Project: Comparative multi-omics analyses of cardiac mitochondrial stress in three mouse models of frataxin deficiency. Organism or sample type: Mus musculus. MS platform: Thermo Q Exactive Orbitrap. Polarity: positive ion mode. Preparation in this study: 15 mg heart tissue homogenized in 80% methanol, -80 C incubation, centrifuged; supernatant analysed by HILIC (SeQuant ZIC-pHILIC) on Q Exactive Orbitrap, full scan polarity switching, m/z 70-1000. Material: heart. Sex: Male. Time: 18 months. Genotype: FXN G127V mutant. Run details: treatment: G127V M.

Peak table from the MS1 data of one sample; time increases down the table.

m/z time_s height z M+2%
88.076 1036 1.6e5 - -
180.160 1036 1.6e5 1 -
168.123 1036 8.5e4 - -
112.076 1036 5.0e4 - -
107.070 1036 3.6e4 - -
139.058 1036 2.8e4 - -
220.925 1036 2.6e4 - -
227.926 1036 2.4e4 - -
107.967 1039 4.6e4 - -
176.071 1040 3.5e4 - -
120.044 1040 2.7e4 - -
227.061 1042 3.4e5 - -
222.005 1042 1.3e5 - -
203.061 1042 1.1e5 - -
262.982 1042 8.5e4 - -
206.028 1042 7.2e4 - -
153.102 1042 4.9e4 - -
296.926 1042 4.1e4 - -
133.076 1042 3.7e4 - -
351.937 1042 2.9e4 - -
304.004 1042 2.6e4 - -
142.948 1043 3.4e5 - -
124.039 1043 2.9e5 - -
247.004 1043 9.4e4 - -
329.006 1043 5.6e4 - -
172.097 1043 5.5e4 - -
186.912 1043 4.3e4 - -
154.086 1043 3.6e4 - -
239.128 1043 3.5e4 - -
182.982 1043 3.3e4 - -
184.097 1043 2.5e4 - -
125.107 1044 1.2e5 - -
298.944 1044 8.5e4 - -
188.128 1044 2.9e4 - -
110.071 1044 2.8e4 - -
124.076 1046 9.9e4 - -
122.060 1046 5.9e4 - -
393.298 1046 5.9e4 - -
108.081 1046 4.7e4 - -
374.904 1046 4.7e4 - -
156.138 1046 4.0e4 - -
228.064 1046 3.4e4 - -
164.930 1047 3.1e5 - -
104.992 1047 1.2e5 - -
195.123 1047 8.1e4 - -
174.113 1047 3.4e4 - -
204.923 1047 3.2e4 - -
284.960 1047 2.8e4 - -
80.948 1047 2.6e4 - -
260.959 1047 2.4e4 - -
338.937 1048 3.7e4 - -
144.928 1048 3.5e4 - -
192.066 1048 3.1e4 - -
179.994 1048 2.6e4 - -
146.165 1050 2.2e5 - -
215.223 1050 1.2e5 - -
162.034 1050 6.4e4 - -
144.048 1050 4.2e4 - -
134.060 1050 3.7e4 - -
146.019 1050 3.5e4 - -
234.918 1050 2.6e4 - -
233.079 1050 2.6e4 - -
